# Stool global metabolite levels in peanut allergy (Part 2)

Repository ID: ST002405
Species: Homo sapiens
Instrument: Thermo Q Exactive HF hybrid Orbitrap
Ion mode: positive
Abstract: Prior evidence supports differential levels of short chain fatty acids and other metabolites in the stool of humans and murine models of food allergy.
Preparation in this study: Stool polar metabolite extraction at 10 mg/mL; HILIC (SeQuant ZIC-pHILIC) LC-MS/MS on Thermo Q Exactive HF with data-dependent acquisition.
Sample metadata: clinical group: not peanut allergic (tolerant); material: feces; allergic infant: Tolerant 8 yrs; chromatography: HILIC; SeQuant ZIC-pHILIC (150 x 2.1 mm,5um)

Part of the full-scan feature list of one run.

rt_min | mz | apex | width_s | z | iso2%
9.85 | 83.0611 | 5.6e5 | 18 | - | -
9.85 | 244.0798 | 4.9e5 | 10 | - | -
9.85 | 186.0764 | 4.0e5 | 27 | - | -
9.85 | 256.1190 | 3.3e5 | 15 | - | -
9.85 | 318.1643 | 3.1e5 | 25 | - | -
9.85 | 201.0376 | 2.8e5 | 10 | - | -
9.85 | 214.0901 | 2.0e5 | 29 | - | -
9.85 | 240.0877 | 2.0e5 | 10 | - | -
9.85 | 241.1171 | 1.9e5 | 22 | - | -
9.85 | 241.0828 | 1.7e5 | 12 | - | -
9.85 | 260.1506 | 1.7e5 | 21 | - | -
9.85 | 201.1237 | 1.4e5 | 16 | - | -
9.85 | 120.0658 | 1.3e5 | 13 | - | -
9.85 | 205.0826 | 1.3e5 | 10 | - | -
9.85 | 179.1545 | 1.3e5 | 36 | - | -
9.87 | 235.1805 | 7.7e5 | 91 | - | -
9.87 | 317.2169 | 5.5e5 | 30 | 1 | -
9.87 | 317.2197 | 5.3e5 | 24 | 1 | -
9.87 | 135.1019 | 4.5e5 | 11 | - | -
9.87 | 150.0587 | 4.3e5 | 30 | - | -
9.87 | 257.1118 | 4.3e5 | 20 | - | -
9.87 | 318.1672 | 3.5e5 | 21 | - | -
9.87 | 270.0985 | 2.9e5 | 33 | - | -
9.87 | 260.1476 | 2.7e5 | 10 | - | -
9.87 | 240.0855 | 2.6e5 | 22 | - | -
9.87 | 277.0880 | 2.4e5 | 24 | - | -
9.87 | 307.1483 | 2.4e5 | 13 | - | -
9.87 | 277.1521 | 2.0e5 | 18 | - | -
9.87 | 237.1243 | 1.7e5 | 15 | - | -
9.87 | 246.0983 | 1.4e5 | 21 | - | -
9.87 | 184.0610 | 1.3e5 | 19 | - | -
9.87 | 239.1021 | 1.3e5 | 21 | - | -
9.89 | 389.2372 | 5.6e5 | 18 | 1 | -
9.89 | 144.9826 | 3.1e5 | 28 | - | -
9.89 | 128.0710 | 2.9e5 | 9 | - | -
9.89 | 288.2041 | 2.6e5 | 24 | - | -
9.89 | 308.1323 | 2.6e5 | 37 | - | -
9.89 | 160.1102 | 2.5e5 | 18 | - | -
9.89 | 172.0719 | 2.5e5 | 11 | - | -
9.89 | 275.0717 | 2.3e5 | 9 | - | -
9.89 | 290.1221 | 2.2e5 | 27 | - | -
9.89 | 195.1239 | 2.1e5 | 7 | - | -
9.89 | 143.0453 | 2.0e5 | 12 | - | -
9.89 | 225.1242 | 1.7e5 | 13 | - | -
9.89 | 278.1546 | 1.6e5 | 17 | - | -
9.89 | 187.0602 | 1.6e5 | 12 | - | -
9.89 | 174.0961 | 1.6e5 | 9 | - | -
9.89 | 225.1118 | 1.5e5 | 9 | - | -
9.89 | 246.1332 | 1.5e5 | 15 | - | -
9.89 | 348.1752 | 1.4e5 | 15 | - | -
9.89 | 233.1496 | 1.3e5 | 13 | - | -
9.92 | 260.1118 | 8.6e5 | 15 | - | -
9.92 | 235.0915 | 6.7e5 | 15 | - | -
9.92 | 248.1117 | 5.1e5 | 15 | - | -
9.92 | 257.1142 | 5.0e5 | 19 | 1 | -
9.92 | 270.0955 | 4.0e5 | 19 | - | -
9.92 | 389.2413 | 3.9e5 | 18 | 1 | -
9.92 | 273.1066 | 3.2e5 | 36 | - | -
9.92 | 347.2269 | 3.0e5 | 20 | - | -
9.92 | 101.0601 | 3.0e5 | 8 | - | -
9.92 | 231.1327 | 2.8e5 | 22 | - | -
9.92 | 203.1027 | 2.7e5 | 15 | - | -
9.92 | 186.0766 | 2.4e5 | 27 | - | -
9.92 | 145.1054 | 2.4e5 | 9 | - | -
9.92 | 374.2371 | 2.4e5 | 12 | - | -
9.92 | 100.0763 | 2.3e5 | 13 | - | -
9.92 | 256.1165 | 2.1e5 | 15 | - | -
9.92 | 273.1456 | 2.1e5 | 18 | - | -
9.92 | 202.1082 | 2.1e5 | 10 | - | -
9.92 | 250.1272 | 2.0e5 | 27 | - | -
9.92 | 198.0756 | 2.0e5 | 28 | - | -
9.92 | 226.0699 | 1.9e5 | 10 | - | -
9.92 | 272.1325 | 1.9e5 | 20 | - | -
9.92 | 206.0849 | 1.8e5 | 12 | - | -
9.92 | 173.0420 | 1.6e5 | 6 | - | -
9.92 | 317.0857 | 1.6e5 | 9 | - | -
9.92 | 213.0870 | 1.5e5 | 13 | - | -
9.92 | 188.1288 | 1.4e5 | 12 | - | -
9.92 | 361.1967 | 1.4e5 | 15 | - | -
9.92 | 384.1857 | 1.3e5 | 16 | - | -
9.92 | 284.0753 | 1.3e5 | 9 | - | -
9.95 | 146.1500 | 8.1e5 | 9 | - | -
9.95 | 169.0974 | 7.8e5 | 35 | - | -
9.95 | 146.0863 | 7.3e5 | 19 | - | -
9.95 | 235.0935 | 6.4e5 | 15 | - | -
9.95 | 160.2064 | 4.3e5 | 16 | - | -
9.95 | 288.1088 | 3.3e5 | 21 | - | -
9.95 | 159.6542 | 2.9e5 | 16 | - | -
9.95 | 177.1313 | 2.8e5 | 15 | - | -
9.95 | 198.0769 | 2.6e5 | 29 | - | -
9.95 | 160.6146 | 2.5e5 | 16 | - | -
9.95 | 275.1248 | 2.4e5 | 25 | - | -
9.95 | 236.1140 | 2.1e5 | 26 | - | -
9.95 | 159.6901 | 1.9e5 | 10 | - | -
9.95 | 191.1104 | 1.9e5 | 12 | - | -
9.95 | 160.5784 | 1.9e5 | 16 | - | -
9.95 | 123.0410 | 1.8e5 | 11 | - | -
9.95 | 233.0501 | 1.7e5 | 9 | - | -
9.95 | 279.0997 | 1.6e5 | 9 | - | -
9.95 | 180.0771 | 1.5e5 | 12 | - | -
